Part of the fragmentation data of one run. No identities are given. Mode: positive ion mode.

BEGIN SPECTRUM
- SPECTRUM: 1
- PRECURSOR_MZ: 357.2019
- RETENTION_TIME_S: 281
| m/z (Th) | I |
| :-: | :-: |
| 357.202 | 100 |
| 328.227 | 28 |
| 279.191 | 27 |
| 264.231 | 15 |
| 355.188 | 14 |
| 212.999 | 12 |
| 355.283 | 12 |
| 315.662 | 11 |
| 322.677 | 11 |
| 282.095 | 11 |
END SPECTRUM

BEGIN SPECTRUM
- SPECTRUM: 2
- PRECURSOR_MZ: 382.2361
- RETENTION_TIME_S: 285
| m/z (Th) | I |
| :-: | :-: |
| 382.238 | 100 |
| 318.240 | 14 |
| 380.260 | 9 |
| 121.069 | 8 |
| 372.096 | 7 |
| 134.000 | 7 |
| 271.995 | 7 |
| 263.137 | 7 |
| 313.170 | 7 |
| 374.880 | 7 |
END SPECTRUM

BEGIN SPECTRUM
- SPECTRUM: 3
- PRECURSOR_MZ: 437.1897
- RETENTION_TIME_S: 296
| m/z (Th) | I |
| :-: | :-: |
| 437.194 | 100 |
| 390.871 | 9 |
| 138.028 | 8 |
| 261.084 | 8 |
| 357.977 | 8 |
| 138.063 | 8 |
| 281.902 | 8 |
| 370.202 | 8 |
| 421.500 | 8 |
| 243.134 | 8 |
END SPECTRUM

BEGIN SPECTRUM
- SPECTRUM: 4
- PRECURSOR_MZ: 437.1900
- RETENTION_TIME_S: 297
| m/z (Th) | I |
| :-: | :-: |
| 437.191 | 100 |
| 415.190 | 11 |
| 367.365 | 10 |
| 149.137 | 10 |
| 357.209 | 10 |
| 310.146 | 9 |
| 399.874 | 9 |
| 320.162 | 9 |
| 119.093 | 9 |
| 135.053 | 9 |
END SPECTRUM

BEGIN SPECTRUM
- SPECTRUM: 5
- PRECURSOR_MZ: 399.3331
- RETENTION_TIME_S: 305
| m/z (Th) | I |
| :-: | :-: |
| 399.337 | 100 |
| 219.185 | 18 |
| 220.192 | 16 |
| 138.124 | 12 |
| 279.151 | 12 |
| 174.108 | 10 |
| 383.266 | 10 |
| 336.297 | 10 |
| 397.265 | 10 |
| 381.165 | 9 |
END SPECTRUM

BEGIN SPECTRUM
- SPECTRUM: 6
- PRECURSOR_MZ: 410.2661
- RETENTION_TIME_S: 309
| m/z (Th) | I |
| :-: | :-: |
| 410.267 | 100 |
| 156.030 | 20 |
| 346.269 | 13 |
| 138.019 | 13 |
| 388.275 | 12 |
| 309.868 | 11 |
| 156.999 | 10 |
| 388.316 | 10 |
| 304.072 | 9 |
| 354.434 | 9 |
END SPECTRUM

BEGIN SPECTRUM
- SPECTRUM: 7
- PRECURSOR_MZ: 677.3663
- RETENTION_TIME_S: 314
| m/z (Th) | I |
| :-: | :-: |
| 677.369 | 100 |
| 515.316 | 10 |
| 663.221 | 10 |
| 674.282 | 9 |
| 404.912 | 9 |
| 621.107 | 9 |
| 645.210 | 8 |
| 620.016 | 8 |
| 589.172 | 8 |
| 568.757 | 7 |
END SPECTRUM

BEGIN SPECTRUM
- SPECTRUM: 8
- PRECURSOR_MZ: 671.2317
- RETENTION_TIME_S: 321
| m/z (Th) | I |
| :-: | :-: |
| 671.238 | 100 |
| 653.223 | 18 |
| 549.207 | 17 |
| 609.235 | 12 |
| 567.282 | 8 |
| 576.143 | 8 |
| 563.230 | 8 |
| 533.188 | 7 |
| 610.240 | 7 |
| 654.221 | 7 |
END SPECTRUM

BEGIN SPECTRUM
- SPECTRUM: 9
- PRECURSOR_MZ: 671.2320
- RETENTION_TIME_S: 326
| m/z (Th) | I |
| :-: | :-: |
| 671.235 | 100 |
| 653.225 | 14 |
| 654.226 | 10 |
| 567.222 | 9 |
| 574.223 | 8 |
| 584.222 | 7 |
| 635.212 | 7 |
| 549.214 | 7 |
| 609.230 | 6 |
| 531.200 | 5 |
END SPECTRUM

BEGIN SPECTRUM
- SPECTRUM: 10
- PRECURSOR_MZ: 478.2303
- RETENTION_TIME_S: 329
| m/z (Th) | I |
| :-: | :-: |
| 478.234 | 100 |
| 404.848 | 4 |
| 412.719 | 4 |
| 292.087 | 3 |
| 350.906 | 3 |
| 361.442 | 3 |
| 405.361 | 3 |
| 476.317 | 3 |
| 386.030 | 3 |
| 454.212 | 3 |
END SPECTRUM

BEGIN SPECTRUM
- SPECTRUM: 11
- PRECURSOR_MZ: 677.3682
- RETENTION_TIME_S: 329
| m/z (Th) | I |
| :-: | :-: |
| 677.372 | 100 |
| 515.316 | 27 |
| 355.192 | 12 |
| 516.328 | 10 |
| 674.251 | 9 |
| 510.314 | 9 |
| 202.112 | 8 |
| 303.070 | 8 |
| 215.037 | 8 |
| 366.118 | 8 |
END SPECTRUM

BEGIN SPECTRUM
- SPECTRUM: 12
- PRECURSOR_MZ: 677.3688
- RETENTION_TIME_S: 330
| m/z (Th) | I |
| :-: | :-: |
| 677.371 | 100 |
| 515.316 | 9 |
| 516.323 | 4 |
| 675.367 | 3 |
| 292.918 | 3 |
| 171.134 | 3 |
| 603.199 | 3 |
| 613.023 | 3 |
| 442.815 | 3 |
| 608.724 | 3 |
END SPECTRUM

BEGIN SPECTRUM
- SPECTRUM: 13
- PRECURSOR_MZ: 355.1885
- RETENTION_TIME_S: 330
| m/z (Th) | I |
| :-: | :-: |
| 355.191 | 100 |
| 292.265 | 21 |
| 325.178 | 18 |
| 277.179 | 9 |
| 353.270 | 9 |
| 262.172 | 9 |
| 299.185 | 9 |
| 313.117 | 9 |
| 216.092 | 8 |
| 260.197 | 8 |
END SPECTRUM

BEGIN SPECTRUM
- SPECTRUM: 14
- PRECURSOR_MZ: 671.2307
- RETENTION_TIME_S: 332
| m/z (Th) | I |
| :-: | :-: |
| 671.235 | 100 |
| 669.254 | 70 |
| 331.284 | 20 |
| 332.288 | 13 |
| 226.945 | 13 |
| 413.104 | 13 |
| 238.110 | 12 |
| 551.224 | 12 |
| 634.241 | 11 |
| 653.218 | 11 |
END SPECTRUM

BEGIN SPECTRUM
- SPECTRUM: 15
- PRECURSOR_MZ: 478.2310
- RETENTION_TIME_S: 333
| m/z (Th) | I |
| :-: | :-: |
| 478.233 | 100 |
| 475.319 | 1 |
| 308.304 | 1 |
| 476.262 | 1 |
| 438.786 | 1 |
| 158.960 | 1 |
| 155.099 | 1 |
| 410.781 | 1 |
| 341.125 | 1 |
| 133.099 | 1 |
END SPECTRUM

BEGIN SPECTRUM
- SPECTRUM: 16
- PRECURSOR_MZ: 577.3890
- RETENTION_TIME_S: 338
| m/z (Th) | I |
| :-: | :-: |
| 577.393 | 100 |
| 545.521 | 13 |
| 568.319 | 12 |
| 105.070 | 12 |
| 500.158 | 11 |
| 567.741 | 11 |
| 558.775 | 11 |
| 569.307 | 10 |
| 382.082 | 10 |
| 450.190 | 10 |
END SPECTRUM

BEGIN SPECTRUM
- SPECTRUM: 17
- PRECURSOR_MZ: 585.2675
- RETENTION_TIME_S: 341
| m/z (Th) | I |
| :-: | :-: |
| 585.270 | 100 |
| 583.228 | 12 |
| 513.255 | 8 |
| 512.957 | 7 |
| 163.145 | 7 |
| 583.375 | 7 |
| 424.697 | 7 |
| 563.165 | 7 |
| 183.033 | 7 |
| 340.702 | 7 |
END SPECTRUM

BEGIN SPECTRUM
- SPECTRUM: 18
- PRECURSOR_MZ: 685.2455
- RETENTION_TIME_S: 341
| m/z (Th) | I |
| :-: | :-: |
| 354.243 | 100 |
| 685.244 | 44 |
| 355.245 | 41 |
| 594.210 | 15 |
| 505.227 | 14 |
| 290.253 | 11 |
| 484.819 | 11 |
| 566.203 | 11 |
| 550.225 | 11 |
| 502.155 | 10 |
END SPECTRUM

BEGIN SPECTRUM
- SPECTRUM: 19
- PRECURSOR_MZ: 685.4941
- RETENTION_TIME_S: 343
| m/z (Th) | I |
| :-: | :-: |
| 354.242 | 100 |
| 355.245 | 28 |
| 356.237 | 16 |
| 549.208 | 12 |
| 682.430 | 9 |
| 487.210 | 7 |
| 290.247 | 7 |
| 506.226 | 7 |
| 667.241 | 7 |
| 428.668 | 6 |
END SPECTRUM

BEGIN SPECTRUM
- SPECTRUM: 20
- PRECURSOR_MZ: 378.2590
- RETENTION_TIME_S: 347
| m/z (Th) | I |
| :-: | :-: |
| 378.261 | 100 |
| 344.256 | 23 |
| 138.092 | 6 |
| 141.075 | 4 |
| 362.847 | 4 |
| 121.065 | 4 |
| 355.166 | 4 |
| 358.700 | 4 |
| 367.159 | 4 |
| 147.936 | 4 |
END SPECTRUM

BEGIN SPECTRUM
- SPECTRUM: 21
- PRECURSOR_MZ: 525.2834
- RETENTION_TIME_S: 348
| m/z (Th) | I |
| :-: | :-: |
| 525.287 | 100 |
| 507.276 | 12 |
| 435.255 | 5 |
| 495.272 | 5 |
| 421.232 | 5 |
| 466.241 | 4 |
| 436.257 | 3 |
| 451.254 | 3 |
| 508.274 | 3 |
| 437.229 | 3 |
END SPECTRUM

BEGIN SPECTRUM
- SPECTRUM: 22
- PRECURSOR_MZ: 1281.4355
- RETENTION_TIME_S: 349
| m/z (Th) | I |
| :-: | :-: |
| 641.224 | 100 |
| 642.229 | 43 |
| 643.227 | 19 |
| 1281.438 | 7 |
| 627.266 | 6 |
| 277.097 | 5 |
| 510.225 | 5 |
| 655.242 | 5 |
| 623.257 | 4 |
| 639.344 | 4 |
END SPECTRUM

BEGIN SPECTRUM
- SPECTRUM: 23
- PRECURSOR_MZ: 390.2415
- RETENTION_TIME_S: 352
| m/z (Th) | I |
| :-: | :-: |
| 390.243 | 100 |
| 326.245 | 12 |
| 356.100 | 12 |
| 388.215 | 12 |
| 232.939 | 10 |
| 248.105 | 10 |
| 321.149 | 9 |
| 204.172 | 9 |
| 343.182 | 8 |
| 339.087 | 8 |
END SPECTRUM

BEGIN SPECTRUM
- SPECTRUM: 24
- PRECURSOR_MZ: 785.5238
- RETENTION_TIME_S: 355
| m/z (Th) | I |
| :-: | :-: |
| 404.258 | 100 |
| 405.261 | 23 |
| 340.262 | 14 |
| 406.266 | 7 |
| 422.697 | 3 |
| 637.236 | 3 |
| 390.258 | 3 |
| 686.523 | 2 |
| 306.214 | 2 |
| 480.311 | 2 |
END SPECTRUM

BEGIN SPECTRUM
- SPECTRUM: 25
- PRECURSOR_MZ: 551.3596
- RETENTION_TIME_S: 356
| m/z (Th) | I |
| :-: | :-: |
| 551.363 | 100 |
| 295.156 | 52 |
| 313.166 | 51 |
| 263.131 | 31 |
| 281.141 | 22 |
| 314.171 | 18 |
| 299.155 | 16 |
| 282.144 | 15 |
| 331.176 | 9 |
| 251.128 | 9 |
END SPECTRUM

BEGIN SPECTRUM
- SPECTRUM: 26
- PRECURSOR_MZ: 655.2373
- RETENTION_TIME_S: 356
| m/z (Th) | I |
| :-: | :-: |
| 655.239 | 100 |
| 568.231 | 23 |
| 539.224 | 11 |
| 553.206 | 10 |
| 523.197 | 10 |
| 551.225 | 9 |
| 509.218 | 6 |
| 388.166 | 6 |
| 525.208 | 5 |
| 540.236 | 5 |
END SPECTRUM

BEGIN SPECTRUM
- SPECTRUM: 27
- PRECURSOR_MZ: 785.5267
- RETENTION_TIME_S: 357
| m/z (Th) | I |
| :-: | :-: |
| 404.259 | 100 |
| 405.261 | 34 |
| 340.259 | 26 |
| 406.256 | 15 |
| 655.283 | 12 |
| 301.173 | 11 |
| 136.119 | 7 |
| 526.331 | 7 |
| 606.187 | 7 |
| 783.442 | 7 |
END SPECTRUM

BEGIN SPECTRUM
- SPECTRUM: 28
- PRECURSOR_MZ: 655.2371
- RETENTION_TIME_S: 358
| m/z (Th) | I |
| :-: | :-: |
| 655.239 | 100 |
| 568.232 | 12 |
| 539.228 | 7 |
| 553.207 | 7 |
| 569.237 | 5 |
| 551.226 | 5 |
| 540.237 | 4 |
| 523.195 | 4 |
| 524.206 | 3 |
| 554.208 | 3 |
END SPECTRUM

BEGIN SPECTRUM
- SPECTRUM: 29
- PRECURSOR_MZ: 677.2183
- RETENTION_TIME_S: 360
| m/z (Th) | I |
| :-: | :-: |
| 677.221 | 100 |
| 551.228 | 44 |
| 573.211 | 34 |
| 574.220 | 19 |
| 675.291 | 11 |
| 563.193 | 9 |
| 336.103 | 8 |
| 573.122 | 8 |
| 262.143 | 8 |
| 545.176 | 8 |
END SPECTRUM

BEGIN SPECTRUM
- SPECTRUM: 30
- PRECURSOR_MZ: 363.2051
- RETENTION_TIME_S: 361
| m/z (Th) | I |
| :-: | :-: |
| 363.207 | 100 |
| 361.228 | 10 |
| 304.216 | 7 |
| 331.173 | 6 |
| 201.067 | 6 |
| 250.217 | 6 |
| 322.116 | 5 |
| 263.136 | 5 |
| 267.119 | 5 |
| 264.245 | 5 |
END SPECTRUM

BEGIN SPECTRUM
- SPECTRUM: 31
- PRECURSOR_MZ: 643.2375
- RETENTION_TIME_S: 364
| m/z (Th) | I |
| :-: | :-: |
| 643.237 | 100 |
| 510.191 | 14 |
| 483.200 | 13 |
| 556.228 | 12 |
| 640.240 | 10 |
| 641.224 | 10 |
| 511.227 | 9 |
| 639.238 | 8 |
| 510.233 | 8 |
| 539.230 | 7 |
END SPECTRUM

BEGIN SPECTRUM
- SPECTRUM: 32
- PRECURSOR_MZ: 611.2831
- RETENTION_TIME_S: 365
| m/z (Th) | I |
| :-: | :-: |
| 611.285 | 100 |
| 538.257 | 10 |
| 465.231 | 7 |
| 567.298 | 6 |
| 466.232 | 5 |
| 539.257 | 4 |
| 494.255 | 3 |
| 565.281 | 3 |
| 551.266 | 3 |
| 421.238 | 3 |
END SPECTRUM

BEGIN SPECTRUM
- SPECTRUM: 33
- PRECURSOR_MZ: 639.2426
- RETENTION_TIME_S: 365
| m/z (Th) | I |
| :-: | :-: |
| 639.246 | 100 |
| 556.230 | 60 |
| 583.218 | 50 |
| 521.218 | 44 |
| 584.224 | 44 |
| 511.225 | 43 |
| 295.119 | 41 |
| 483.198 | 41 |
| 469.189 | 40 |
| 505.221 | 39 |
END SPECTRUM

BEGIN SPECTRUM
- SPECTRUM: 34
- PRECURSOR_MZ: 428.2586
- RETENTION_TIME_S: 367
| m/z (Th) | I |
| :-: | :-: |
| 428.257 | 100 |
| 426.219 | 46 |
| 226.950 | 26 |
| 390.241 | 25 |
| 426.258 | 22 |
| 158.965 | 19 |
| 359.220 | 19 |
| 399.263 | 18 |
| 426.348 | 16 |
| 391.176 | 15 |
END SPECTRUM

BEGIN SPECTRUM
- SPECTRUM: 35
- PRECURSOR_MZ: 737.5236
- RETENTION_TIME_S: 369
| m/z (Th) | I |
| :-: | :-: |
| 380.259 | 100 |
| 381.260 | 14 |
| 382.253 | 11 |
| 316.261 | 8 |
| 317.265 | 5 |
| 383.257 | 5 |
| 693.202 | 4 |
| 289.240 | 3 |
| 133.078 | 3 |
| 688.256 | 3 |
END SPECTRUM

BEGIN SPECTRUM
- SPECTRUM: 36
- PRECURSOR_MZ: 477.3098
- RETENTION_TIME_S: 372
| m/z (Th) | I |
| :-: | :-: |
| 477.317 | 100 |
| 375.221 | 20 |
| 339.195 | 12 |
| 475.337 | 12 |
| 431.193 | 12 |
| 380.116 | 11 |
| 397.192 | 11 |
| 358.172 | 10 |
| 361.075 | 10 |
| 466.665 | 10 |
END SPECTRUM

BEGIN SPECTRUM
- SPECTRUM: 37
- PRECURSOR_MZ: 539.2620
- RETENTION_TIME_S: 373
| m/z (Th) | I |
| :-: | :-: |
| 539.267 | 100 |
| 511.268 | 10 |
| 537.339 | 9 |
| 481.261 | 7 |
| 313.271 | 6 |
| 285.230 | 6 |
| 295.177 | 6 |
| 510.278 | 6 |
| 523.478 | 6 |
| 512.271 | 5 |
END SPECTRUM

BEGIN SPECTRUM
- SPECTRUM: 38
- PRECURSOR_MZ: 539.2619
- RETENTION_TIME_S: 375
| m/z (Th) | I |
| :-: | :-: |
| 539.267 | 100 |
| 511.273 | 5 |
| 521.262 | 4 |
| 409.243 | 3 |
| 439.251 | 3 |
| 451.212 | 3 |
| 512.271 | 3 |
| 509.251 | 3 |
| 438.231 | 2 |
| 508.238 | 2 |
END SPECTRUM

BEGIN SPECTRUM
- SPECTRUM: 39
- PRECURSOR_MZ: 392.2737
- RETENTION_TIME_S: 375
| m/z (Th) | I |
| :-: | :-: |
| 392.277 | 100 |
| 279.194 | 9 |
| 344.748 | 9 |
| 371.238 | 9 |
| 340.027 | 9 |
| 390.262 | 9 |
| 240.092 | 7 |
| 384.752 | 7 |
| 367.159 | 7 |
| 336.129 | 7 |
END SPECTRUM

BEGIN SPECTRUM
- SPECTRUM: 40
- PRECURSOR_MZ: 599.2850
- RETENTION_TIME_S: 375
| m/z (Th) | I |
| :-: | :-: |
| 599.286 | 100 |
| 571.257 | 20 |
| 439.213 | 14 |
| 440.213 | 8 |
| 597.259 | 7 |
| 572.259 | 7 |
| 498.232 | 6 |
| 512.238 | 6 |
| 525.244 | 6 |
| 553.251 | 6 |
END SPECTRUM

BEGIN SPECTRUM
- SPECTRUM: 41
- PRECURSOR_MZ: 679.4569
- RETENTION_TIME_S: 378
| m/z (Th) | I |
| :-: | :-: |
| 679.459 | 100 |
| 677.351 | 14 |
| 629.967 | 10 |
| 648.044 | 9 |
| 553.219 | 9 |
| 636.498 | 9 |
| 339.172 | 9 |
| 453.283 | 8 |
| 558.397 | 8 |
| 579.225 | 8 |
END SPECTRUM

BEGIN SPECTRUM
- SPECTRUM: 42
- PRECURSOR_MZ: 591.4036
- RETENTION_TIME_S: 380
| m/z (Th) | I |
| :-: | :-: |
| 591.408 | 100 |
| 149.095 | 9 |
| 344.186 | 9 |
| 588.553 | 9 |
| 588.409 | 9 |
| 391.165 | 8 |
| 168.042 | 8 |
| 534.390 | 8 |
| 526.085 | 8 |
| 266.086 | 8 |
END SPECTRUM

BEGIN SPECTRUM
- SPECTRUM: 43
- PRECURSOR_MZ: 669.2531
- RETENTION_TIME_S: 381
| m/z (Th) | I |
| :-: | :-: |
| 669.256 | 100 |
| 568.232 | 11 |
| 551.230 | 6 |
| 553.208 | 6 |
| 539.231 | 5 |
| 523.199 | 4 |
| 524.234 | 3 |
| 569.237 | 3 |
| 540.234 | 3 |
| 533.216 | 3 |
END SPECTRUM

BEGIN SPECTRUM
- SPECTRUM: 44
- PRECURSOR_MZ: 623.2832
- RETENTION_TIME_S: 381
| m/z (Th) | I |
| :-: | :-: |
| 623.287 | 100 |
| 579.294 | 24 |
| 547.269 | 16 |
| 548.271 | 14 |
| 605.282 | 13 |
| 573.254 | 11 |
| 580.298 | 10 |
| 301.171 | 8 |
| 567.211 | 8 |
| 591.260 | 8 |
END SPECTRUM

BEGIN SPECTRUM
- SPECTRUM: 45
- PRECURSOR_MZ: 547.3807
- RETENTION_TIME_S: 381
| m/z (Th) | I |
| :-: | :-: |
| 547.380 | 100 |
| 278.208 | 11 |
| 509.515 | 11 |
| 341.088 | 10 |
| 360.663 | 10 |
| 313.169 | 9 |
| 248.143 | 9 |
| 279.178 | 8 |
| 154.086 | 8 |
| 527.187 | 8 |
END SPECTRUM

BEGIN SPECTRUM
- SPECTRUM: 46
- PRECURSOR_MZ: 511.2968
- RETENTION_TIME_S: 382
| m/z (Th) | I |
| :-: | :-: |
| 511.298 | 100 |
| 105.073 | 14 |
| 375.206 | 9 |
| 365.193 | 7 |
| 157.101 | 7 |
| 339.291 | 5 |
| 480.279 | 5 |
| 338.080 | 5 |
| 444.819 | 5 |
| 504.772 | 5 |
END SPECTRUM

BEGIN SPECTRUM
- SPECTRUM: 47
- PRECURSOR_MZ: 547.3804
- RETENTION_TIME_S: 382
| m/z (Th) | I |
| :-: | :-: |
| 547.382 | 100 |
| 320.009 | 12 |
| 455.864 | 11 |
| 106.079 | 10 |
| 349.282 | 10 |
| 529.176 | 9 |
| 293.058 | 8 |
| 305.135 | 8 |
| 293.153 | 7 |
| 393.693 | 7 |
END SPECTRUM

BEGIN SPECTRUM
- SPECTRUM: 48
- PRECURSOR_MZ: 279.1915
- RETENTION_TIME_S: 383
| m/z (Th) | I |
| :-: | :-: |
| 279.194 | 100 |
| 277.176 | 10 |
| 270.147 | 8 |
| 239.911 | 8 |
| 180.947 | 7 |
| 277.139 | 7 |
| 147.112 | 7 |
| 138.934 | 7 |
| 201.903 | 7 |
| 263.241 | 7 |
END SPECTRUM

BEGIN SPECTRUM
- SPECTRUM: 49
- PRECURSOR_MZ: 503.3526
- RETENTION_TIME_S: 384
| m/z (Th) | I |
| :-: | :-: |
| 503.356 | 100 |
| 383.161 | 18 |
| 145.103 | 10 |
| 405.293 | 9 |
| 154.946 | 9 |
| 345.144 | 9 |
| 305.257 | 9 |
| 487.273 | 9 |
| 139.091 | 8 |
| 401.284 | 8 |
END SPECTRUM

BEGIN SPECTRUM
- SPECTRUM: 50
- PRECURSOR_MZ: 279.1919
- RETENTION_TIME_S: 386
| m/z (Th) | I |
| :-: | :-: |
| 279.193 | 100 |
| 190.068 | 7 |
| 255.015 | 7 |
| 133.099 | 6 |
| 138.020 | 6 |
| 236.938 | 6 |
| 206.162 | 6 |
| 195.139 | 6 |
| 252.261 | 6 |
| 149.132 | 6 |
END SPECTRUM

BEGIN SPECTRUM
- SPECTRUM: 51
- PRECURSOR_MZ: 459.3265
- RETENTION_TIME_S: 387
| m/z (Th) | I |
| :-: | :-: |
| 459.330 | 100 |
| 314.280 | 11 |
| 324.266 | 11 |
| 345.232 | 11 |
| 384.865 | 11 |
| 437.798 | 11 |
| 252.916 | 10 |
| 442.253 | 9 |
| 443.283 | 9 |
| 325.170 | 9 |
END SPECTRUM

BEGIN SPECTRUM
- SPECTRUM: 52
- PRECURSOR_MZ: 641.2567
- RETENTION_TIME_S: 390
| m/z (Th) | I |
| :-: | :-: |
| 641.259 | 100 |
| 554.248 | 26 |
| 519.240 | 18 |
| 491.205 | 17 |
| 501.226 | 15 |
| 537.250 | 12 |
| 536.240 | 11 |
| 492.210 | 11 |
| 555.252 | 10 |
| 502.235 | 8 |
END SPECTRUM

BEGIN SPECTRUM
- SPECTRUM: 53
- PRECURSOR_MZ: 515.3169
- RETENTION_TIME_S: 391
| m/z (Th) | I |
| :-: | :-: |
| 515.317 | 100 |
| 512.310 | 5 |
| 146.025 | 2 |
| 275.108 | 2 |
| 441.190 | 2 |
| 227.065 | 2 |
| 512.821 | 2 |
| 442.692 | 2 |
| 434.937 | 2 |
| 444.188 | 2 |
END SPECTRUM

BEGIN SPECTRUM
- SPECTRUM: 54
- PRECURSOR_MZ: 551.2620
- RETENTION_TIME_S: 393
| m/z (Th) | I |
| :-: | :-: |
| 551.264 | 100 |
| 548.383 | 14 |
| 522.224 | 11 |
| 533.268 | 11 |
| 549.364 | 10 |
| 511.217 | 8 |
| 319.121 | 8 |
| 535.567 | 8 |
| 463.207 | 8 |
| 392.886 | 7 |
END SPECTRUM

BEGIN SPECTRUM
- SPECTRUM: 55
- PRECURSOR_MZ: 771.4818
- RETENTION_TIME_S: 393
| m/z (Th) | I |
| :-: | :-: |
| 771.484 | 100 |
| 226.947 | 18 |
| 615.838 | 12 |
| 654.760 | 11 |
| 259.138 | 11 |
| 467.296 | 11 |
| 590.549 | 11 |
| 251.268 | 11 |
| 719.234 | 11 |
| 600.275 | 10 |
END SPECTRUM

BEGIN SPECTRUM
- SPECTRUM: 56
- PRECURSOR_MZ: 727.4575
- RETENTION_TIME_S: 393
| m/z (Th) | I |
| :-: | :-: |
| 727.456 | 100 |
| 271.157 | 10 |
| 486.155 | 10 |
| 329.151 | 9 |
| 663.059 | 9 |
| 528.209 | 8 |
| 586.265 | 8 |
| 438.051 | 8 |
| 541.590 | 8 |
| 712.477 | 8 |
END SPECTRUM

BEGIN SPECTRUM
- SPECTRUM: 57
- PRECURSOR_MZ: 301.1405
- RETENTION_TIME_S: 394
| m/z (Th) | I |
| :-: | :-: |
| 301.141 | 100 |
| 245.072 | 9 |
| 258.923 | 8 |
| 109.068 | 8 |
| 239.121 | 7 |
| 264.118 | 6 |
| 278.180 | 6 |
| 240.255 | 6 |
| 298.190 | 6 |
| 238.964 | 6 |
END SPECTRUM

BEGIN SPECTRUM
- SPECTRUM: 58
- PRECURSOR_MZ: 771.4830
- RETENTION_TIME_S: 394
| m/z (Th) | I |
| :-: | :-: |
| 771.481 | 100 |
| 262.249 | 13 |
| 397.219 | 13 |
| 313.272 | 12 |
| 624.766 | 11 |
| 226.951 | 10 |
| 503.806 | 9 |
| 158.967 | 9 |
| 676.758 | 9 |
| 160.036 | 9 |
END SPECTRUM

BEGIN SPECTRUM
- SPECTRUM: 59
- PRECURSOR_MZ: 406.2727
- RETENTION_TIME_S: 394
| m/z (Th) | I |
| :-: | :-: |
| 406.274 | 100 |
| 342.276 | 30 |
| 404.277 | 10 |
| 242.922 | 9 |
| 390.165 | 9 |
| 153.051 | 9 |
| 251.212 | 9 |
| 267.119 | 9 |
| 345.268 | 9 |
| 401.159 | 9 |
END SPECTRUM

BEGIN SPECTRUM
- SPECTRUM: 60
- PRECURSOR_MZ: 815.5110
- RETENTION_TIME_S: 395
| m/z (Th) | I |
| :-: | :-: |
| 815.508 | 100 |
| 341.683 | 12 |
| 690.815 | 11 |
| 450.262 | 10 |
| 556.223 | 9 |
| 549.064 | 9 |
| 285.195 | 8 |
| 700.390 | 8 |
| 370.174 | 8 |
| 808.307 | 8 |
END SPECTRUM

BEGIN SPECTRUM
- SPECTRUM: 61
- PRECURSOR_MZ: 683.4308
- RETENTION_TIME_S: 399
| m/z (Th) | I |
| :-: | :-: |
| 683.435 | 100 |
| 359.312 | 3 |
| 641.183 | 3 |
| 597.335 | 3 |
| 226.951 | 2 |
| 681.293 | 2 |
| 681.246 | 2 |
| 681.495 | 2 |
| 679.457 | 2 |
| 680.374 | 2 |
END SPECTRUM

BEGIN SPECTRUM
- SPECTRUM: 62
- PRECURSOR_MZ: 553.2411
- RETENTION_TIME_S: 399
| m/z (Th) | I |
| :-: | :-: |
| 553.246 | 100 |
| 551.357 | 38 |
| 551.229 | 24 |
| 465.193 | 11 |
| 526.256 | 11 |
| 525.251 | 10 |
| 453.229 | 8 |
| 524.209 | 8 |
| 301.143 | 7 |
| 479.216 | 7 |
END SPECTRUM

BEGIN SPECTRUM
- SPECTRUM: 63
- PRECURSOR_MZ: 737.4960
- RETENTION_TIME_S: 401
| m/z (Th) | I |
| :-: | :-: |
| 399.078 | 100 |
| 145.048 | 89 |
| 613.890 | 85 |
| 249.144 | 84 |
| 461.216 | 84 |
| 561.253 | 84 |
| 293.143 | 82 |
| 388.846 | 80 |
| 558.160 | 80 |
| 631.222 | 80 |
END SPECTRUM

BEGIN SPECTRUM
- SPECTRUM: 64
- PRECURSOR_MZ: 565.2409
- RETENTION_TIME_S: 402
| m/z (Th) | I |
| :-: | :-: |
| 565.242 | 100 |
| 550.221 | 28 |
| 522.215 | 26 |
| 523.222 | 18 |
| 521.214 | 16 |
| 537.250 | 16 |
| 551.221 | 15 |
| 536.240 | 13 |
| 493.222 | 12 |
| 417.223 | 12 |
END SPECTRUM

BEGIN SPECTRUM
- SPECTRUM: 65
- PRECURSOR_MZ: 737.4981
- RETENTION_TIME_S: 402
| m/z (Th) | I |
| :-: | :-: |
| 737.499 | 100 |
| 519.074 | 12 |
| 631.096 | 11 |
| 563.406 | 11 |
| 650.346 | 11 |
| 285.233 | 11 |
| 703.676 | 10 |
| 145.103 | 10 |
| 369.103 | 10 |
| 604.786 | 10 |
END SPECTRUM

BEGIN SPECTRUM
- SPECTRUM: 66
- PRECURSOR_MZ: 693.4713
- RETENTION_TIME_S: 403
| m/z (Th) | I |
| :-: | :-: |
| 693.473 | 100 |
| 691.470 | 8 |
| 223.147 | 7 |
| 99.085 | 7 |
| 482.211 | 7 |
| 690.335 | 7 |
| 505.277 | 6 |
| 545.206 | 6 |
| 127.056 | 6 |
| 249.040 | 6 |
END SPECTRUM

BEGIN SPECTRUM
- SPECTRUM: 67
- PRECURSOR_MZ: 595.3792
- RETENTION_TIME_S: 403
| m/z (Th) | I |
| :-: | :-: |
| 595.382 | 100 |
| 509.273 | 2 |
| 313.279 | 1 |
| 436.708 | 1 |
| 347.170 | 1 |
| 591.706 | 1 |
| 380.252 | 1 |
| 510.267 | 1 |
| 217.073 | 1 |
| 483.588 | 1 |
END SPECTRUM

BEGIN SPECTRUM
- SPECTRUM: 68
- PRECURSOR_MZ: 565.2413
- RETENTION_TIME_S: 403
| m/z (Th) | I |
| :-: | :-: |
| 565.242 | 100 |
| 551.224 | 19 |
| 521.216 | 16 |
| 550.224 | 14 |
| 522.220 | 12 |
| 523.234 | 7 |
| 547.233 | 7 |
| 493.235 | 6 |
| 476.212 | 6 |
| 536.240 | 5 |
END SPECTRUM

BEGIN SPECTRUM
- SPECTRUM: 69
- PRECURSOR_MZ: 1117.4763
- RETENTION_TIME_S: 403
| m/z (Th) | I |
| :-: | :-: |
| 553.244 | 100 |
| 554.246 | 58 |
| 565.242 | 25 |
| 566.249 | 15 |
| 555.251 | 12 |
| 709.257 | 4 |
| 418.749 | 3 |
| 341.018 | 3 |
| 549.238 | 3 |
| 684.272 | 3 |
END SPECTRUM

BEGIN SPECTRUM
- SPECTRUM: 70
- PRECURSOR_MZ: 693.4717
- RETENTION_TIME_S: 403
| m/z (Th) | I |
| :-: | :-: |
| 693.475 | 100 |
| 482.213 | 17 |
| 121.102 | 8 |
| 349.114 | 8 |
| 353.281 | 8 |
| 380.395 | 7 |
| 519.183 | 7 |
| 609.150 | 7 |
| 131.083 | 7 |
| 629.242 | 7 |
END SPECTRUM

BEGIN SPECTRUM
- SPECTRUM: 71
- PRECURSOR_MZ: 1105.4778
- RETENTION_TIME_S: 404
| m/z (Th) | I |
| :-: | :-: |
| 553.244 | 100 |
| 554.243 | 31 |
| 555.250 | 19 |
| 403.012 | 7 |
| 623.365 | 7 |
| 169.107 | 7 |
| 554.137 | 7 |
| 148.072 | 7 |
| 554.104 | 6 |
| 293.061 | 6 |
END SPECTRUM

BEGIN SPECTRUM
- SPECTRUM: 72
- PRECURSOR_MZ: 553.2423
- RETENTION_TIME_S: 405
| m/z (Th) | I |
| :-: | :-: |
| 553.245 | 100 |
| 551.355 | 56 |
| 551.265 | 6 |
| 525.248 | 4 |
| 465.190 | 4 |
| 466.195 | 2 |
| 507.237 | 2 |
| 524.206 | 2 |
| 453.223 | 2 |
| 479.204 | 2 |
END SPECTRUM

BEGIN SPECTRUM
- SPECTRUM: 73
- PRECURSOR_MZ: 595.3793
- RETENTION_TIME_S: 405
| m/z (Th) | I |
| :-: | :-: |
| 595.382 | 100 |
| 509.269 | 4 |
| 203.090 | 2 |
| 553.247 | 2 |
| 112.052 | 2 |
| 315.179 | 2 |
| 134.065 | 1 |
| 541.874 | 1 |
| 200.101 | 1 |
| 566.258 | 1 |
END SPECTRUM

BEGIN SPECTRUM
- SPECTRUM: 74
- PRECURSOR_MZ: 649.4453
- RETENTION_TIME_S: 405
| m/z (Th) | I |
| :-: | :-: |
| 649.448 | 100 |
| 537.735 | 7 |
| 584.750 | 6 |
| 564.734 | 5 |
| 449.716 | 5 |
| 163.082 | 5 |
| 509.698 | 5 |
| 530.229 | 5 |
| 570.918 | 5 |
| 290.138 | 5 |
END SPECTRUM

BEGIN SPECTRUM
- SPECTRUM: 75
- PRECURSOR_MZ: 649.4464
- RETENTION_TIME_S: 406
| m/z (Th) | I |
| :-: | :-: |
| 649.449 | 100 |
| 255.025 | 15 |
| 635.244 | 12 |
| 418.705 | 12 |
| 560.858 | 12 |
| 467.031 | 11 |
| 625.186 | 11 |
| 139.084 | 10 |
| 268.051 | 10 |
| 381.359 | 10 |
END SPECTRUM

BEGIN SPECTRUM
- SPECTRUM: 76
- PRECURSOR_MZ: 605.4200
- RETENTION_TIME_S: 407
| m/z (Th) | I |
| :-: | :-: |
| 605.422 | 100 |
| 541.348 | 5 |
| 213.168 | 5 |
| 279.201 | 5 |
| 602.332 | 5 |
| 236.158 | 5 |
| 602.798 | 5 |
| 603.211 | 4 |
| 213.994 | 4 |
| 558.837 | 4 |
END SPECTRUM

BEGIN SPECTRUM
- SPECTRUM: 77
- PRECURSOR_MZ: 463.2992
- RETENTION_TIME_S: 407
| m/z (Th) | I |
| :-: | :-: |
| 463.301 | 100 |
| 377.753 | 8 |
| 347.666 | 8 |
| 346.091 | 8 |
| 390.693 | 8 |
| 97.041 | 7 |
| 209.009 | 7 |
| 156.074 | 7 |
| 247.175 | 7 |
| 377.193 | 7 |
END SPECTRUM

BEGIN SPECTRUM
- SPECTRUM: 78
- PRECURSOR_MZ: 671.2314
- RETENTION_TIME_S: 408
| m/z (Th) | I |
| :-: | :-: |
| 671.235 | 100 |
| 549.215 | 29 |
| 669.259 | 28 |
| 584.224 | 23 |
| 550.221 | 23 |
| 654.230 | 18 |
| 567.224 | 17 |
| 591.219 | 16 |
| 653.214 | 16 |
| 531.199 | 14 |
END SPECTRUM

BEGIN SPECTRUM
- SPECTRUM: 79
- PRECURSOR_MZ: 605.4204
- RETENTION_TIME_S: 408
| m/z (Th) | I |
| :-: | :-: |
| 605.423 | 100 |
| 603.213 | 7 |
| 348.115 | 6 |
| 576.754 | 6 |
| 436.671 | 5 |
| 602.210 | 5 |
| 137.103 | 5 |
| 383.702 | 5 |
| 237.110 | 5 |
| 211.228 | 5 |
END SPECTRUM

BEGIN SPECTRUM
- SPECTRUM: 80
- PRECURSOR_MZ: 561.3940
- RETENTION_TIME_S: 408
| m/z (Th) | I |
| :-: | :-: |
| 561.398 | 100 |
| 288.922 | 6 |
| 521.266 | 5 |
| 348.906 | 5 |
| 425.205 | 5 |
| 537.268 | 5 |
| 550.213 | 5 |
| 444.218 | 5 |
| 313.272 | 4 |
| 220.941 | 4 |
END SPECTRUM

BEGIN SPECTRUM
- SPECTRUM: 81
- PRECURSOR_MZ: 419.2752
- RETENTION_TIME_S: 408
| m/z (Th) | I |
| :-: | :-: |
| 419.277 | 100 |
| 129.095 | 13 |
| 144.083 | 11 |
| 341.180 | 11 |
| 363.211 | 11 |
| 321.659 | 11 |
| 318.078 | 10 |
| 267.171 | 10 |
| 219.054 | 10 |
| 352.866 | 9 |
END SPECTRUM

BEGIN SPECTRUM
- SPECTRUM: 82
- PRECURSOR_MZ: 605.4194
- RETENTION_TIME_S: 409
| m/z (Th) | I |
| :-: | :-: |
| 605.421 | 100 |
| 339.270 | 14 |
| 255.126 | 13 |
| 279.191 | 13 |
| 538.242 | 11 |
| 385.360 | 10 |
| 450.068 | 10 |
| 518.294 | 10 |
| 502.248 | 10 |
| 516.623 | 10 |
END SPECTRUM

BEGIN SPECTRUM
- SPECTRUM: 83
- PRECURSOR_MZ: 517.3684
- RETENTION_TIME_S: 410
| m/z (Th) | I |
| :-: | :-: |
| 517.370 | 100 |
| 515.318 | 15 |
| 326.744 | 10 |
| 419.185 | 9 |
| 278.124 | 8 |
| 374.849 | 8 |
| 393.120 | 7 |
| 484.179 | 7 |
| 260.874 | 7 |
| 486.349 | 7 |
END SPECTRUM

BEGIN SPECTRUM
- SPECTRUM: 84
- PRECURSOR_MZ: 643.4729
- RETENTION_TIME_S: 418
| m/z (Th) | I |
| :-: | :-: |
| 643.476 | 100 |
| 641.286 | 6 |
| 640.273 | 4 |
| 623.299 | 3 |
| 641.383 | 3 |
| 481.421 | 2 |
| 640.408 | 2 |
| 640.468 | 2 |
| 275.194 | 2 |
| 517.245 | 2 |
END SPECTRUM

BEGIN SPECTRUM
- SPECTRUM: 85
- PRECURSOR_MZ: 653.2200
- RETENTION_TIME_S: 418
| m/z (Th) | I |
| :-: | :-: |
| 653.223 | 100 |
| 566.214 | 48 |
| 650.452 | 23 |
| 549.205 | 18 |
| 531.204 | 14 |
| 567.213 | 14 |
| 568.233 | 13 |
| 464.204 | 13 |
| 591.238 | 12 |
| 564.235 | 12 |
END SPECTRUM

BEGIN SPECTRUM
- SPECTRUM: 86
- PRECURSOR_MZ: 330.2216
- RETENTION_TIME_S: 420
| m/z (Th) | I |
| :-: | :-: |
| 330.222 | 100 |
| 312.290 | 8 |
| 249.199 | 7 |
| 267.202 | 7 |
| 149.149 | 7 |
| 300.208 | 6 |
| 321.216 | 6 |
| 328.358 | 6 |
| 297.181 | 6 |
| 301.126 | 6 |
END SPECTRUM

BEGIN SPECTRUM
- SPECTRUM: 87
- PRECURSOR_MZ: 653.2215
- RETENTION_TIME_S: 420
| m/z (Th) | I |
| :-: | :-: |
| 653.224 | 100 |
| 566.216 | 42 |
| 563.228 | 23 |
| 532.208 | 17 |
| 567.219 | 14 |
| 432.238 | 13 |
| 548.199 | 13 |
| 488.228 | 12 |
| 531.206 | 12 |
| 553.211 | 12 |
END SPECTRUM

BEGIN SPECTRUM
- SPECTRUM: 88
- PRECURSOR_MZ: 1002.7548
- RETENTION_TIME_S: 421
| m/z (Th) | I |
| :-: | :-: |
| 643.475 | 100 |
| 644.481 | 31 |
| 645.480 | 12 |
| 382.274 | 9 |
| 646.471 | 4 |
| 383.275 | 3 |
| 643.375 | 3 |
| 510.170 | 2 |
| 741.375 | 2 |
| 644.846 | 2 |
END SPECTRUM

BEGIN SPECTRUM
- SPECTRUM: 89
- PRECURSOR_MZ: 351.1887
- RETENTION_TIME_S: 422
| m/z (Th) | I |
| :-: | :-: |
| 330.222 | 100 |
| 330.725 | 59 |
| 351.191 | 34 |
| 332.217 | 17 |
| 333.233 | 11 |
| 331.728 | 10 |
| 267.161 | 9 |
| 270.205 | 9 |
| 321.723 | 9 |
| 118.969 | 9 |
END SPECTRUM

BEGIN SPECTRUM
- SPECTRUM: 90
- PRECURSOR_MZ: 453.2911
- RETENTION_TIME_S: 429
| m/z (Th) | I |
| :-: | :-: |
| 453.291 | 100 |
| 431.119 | 12 |
| 153.127 | 9 |
| 105.074 | 9 |
| 290.684 | 9 |
| 299.202 | 9 |
| 432.852 | 9 |
| 439.282 | 8 |
| 237.205 | 8 |
| 293.306 | 8 |
END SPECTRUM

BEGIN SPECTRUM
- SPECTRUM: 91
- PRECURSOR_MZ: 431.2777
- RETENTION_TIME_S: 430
| m/z (Th) | I |
| :-: | :-: |
| 431.280 | 100 |
| 429.317 | 55 |
| 329.185 | 16 |
| 226.946 | 13 |
| 271.155 | 11 |
| 353.351 | 10 |
| 402.025 | 10 |
| 351.196 | 9 |
| 329.690 | 9 |
| 315.113 | 9 |
END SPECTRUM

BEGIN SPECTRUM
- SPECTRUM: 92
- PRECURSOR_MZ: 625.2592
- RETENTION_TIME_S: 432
| m/z (Th) | I |
| :-: | :-: |
| 625.260 | 100 |
| 548.233 | 29 |
| 607.255 | 26 |
| 538.215 | 19 |
| 504.217 | 17 |
| 575.225 | 17 |
| 493.187 | 15 |
| 540.234 | 15 |
| 493.229 | 13 |
| 520.253 | 12 |
END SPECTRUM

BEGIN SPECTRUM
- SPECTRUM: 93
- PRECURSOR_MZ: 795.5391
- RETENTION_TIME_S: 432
| m/z (Th) | I |
| :-: | :-: |
| 795.541 | 100 |
| 313.282 | 5 |
| 661.170 | 4 |
| 792.596 | 4 |
| 752.388 | 4 |
| 735.867 | 3 |
| 195.005 | 3 |
| 778.344 | 3 |
| 499.157 | 3 |
| 679.806 | 3 |
END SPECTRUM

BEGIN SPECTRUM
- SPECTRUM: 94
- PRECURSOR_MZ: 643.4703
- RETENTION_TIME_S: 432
| m/z (Th) | I |
| :-: | :-: |
| 641.458 | 100 |
| 641.258 | 38 |
| 643.469 | 23 |
| 623.250 | 11 |
| 597.271 | 8 |
| 640.257 | 7 |
| 640.394 | 6 |
| 520.234 | 5 |
| 558.187 | 5 |
| 479.412 | 5 |
END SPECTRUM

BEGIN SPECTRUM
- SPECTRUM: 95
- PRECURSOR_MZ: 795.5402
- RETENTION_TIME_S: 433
| m/z (Th) | I |
| :-: | :-: |
| 795.544 | 100 |
| 793.582 | 2 |
| 791.590 | 2 |
| 792.593 | 2 |
| 757.902 | 2 |
| 609.730 | 2 |
| 708.266 | 1 |
| 508.773 | 1 |
| 774.252 | 1 |
| 791.997 | 1 |
END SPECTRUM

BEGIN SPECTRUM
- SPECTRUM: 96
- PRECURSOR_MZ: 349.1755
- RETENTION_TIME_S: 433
| m/z (Th) | I |
| :-: | :-: |
| 349.178 | 100 |
| 329.217 | 44 |
| 329.713 | 28 |
| 330.219 | 16 |
| 347.172 | 13 |
| 238.119 | 8 |
| 248.184 | 8 |
| 338.720 | 8 |
| 231.123 | 8 |
| 224.037 | 7 |
END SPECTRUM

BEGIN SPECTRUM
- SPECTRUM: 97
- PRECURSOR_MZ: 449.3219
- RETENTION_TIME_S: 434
| m/z (Th) | I |
| :-: | :-: |
| 449.323 | 100 |
| 156.030 | 12 |
| 416.211 | 12 |
| 364.680 | 11 |
| 330.732 | 10 |
| 318.213 | 10 |
| 447.357 | 10 |
| 442.839 | 10 |
| 199.146 | 9 |
| 370.883 | 9 |
END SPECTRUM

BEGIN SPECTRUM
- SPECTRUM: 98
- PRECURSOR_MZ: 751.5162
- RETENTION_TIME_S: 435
| m/z (Th) | I |
| :-: | :-: |
| 751.517 | 100 |
| 185.052 | 2 |
| 495.301 | 2 |
| 349.193 | 2 |
| 181.120 | 2 |
| 548.328 | 2 |
| 329.228 | 2 |
| 617.738 | 2 |
| 685.204 | 2 |
| 573.284 | 1 |
END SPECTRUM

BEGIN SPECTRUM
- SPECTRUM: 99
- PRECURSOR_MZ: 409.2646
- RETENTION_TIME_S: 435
| m/z (Th) | I |
| :-: | :-: |
| 409.266 | 100 |
| 406.260 | 9 |
| 406.759 | 7 |
| 307.175 | 7 |
| 396.137 | 4 |
| 407.267 | 4 |
| 271.132 | 4 |
| 173.132 | 4 |
| 159.113 | 4 |
| 163.143 | 4 |
END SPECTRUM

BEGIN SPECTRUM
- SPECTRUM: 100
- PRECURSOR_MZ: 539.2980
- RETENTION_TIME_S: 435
| m/z (Th) | I |
| :-: | :-: |
| 539.300 | 100 |
| 435.252 | 26 |
| 434.246 | 13 |
| 507.274 | 13 |
| 508.280 | 9 |
| 421.236 | 7 |
| 419.210 | 6 |
| 243.093 | 6 |
| 405.208 | 6 |
| 494.273 | 5 |
END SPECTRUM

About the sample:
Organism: Cyanobacteria
Mass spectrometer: maXis
Study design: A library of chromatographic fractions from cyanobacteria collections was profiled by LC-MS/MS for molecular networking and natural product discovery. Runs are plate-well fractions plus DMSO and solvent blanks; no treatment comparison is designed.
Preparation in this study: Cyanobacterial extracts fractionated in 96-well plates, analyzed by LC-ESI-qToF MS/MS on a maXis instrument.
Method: LC-ESI-qToF MS/MS, maXis
Study: Cyanobacteria
MassIVE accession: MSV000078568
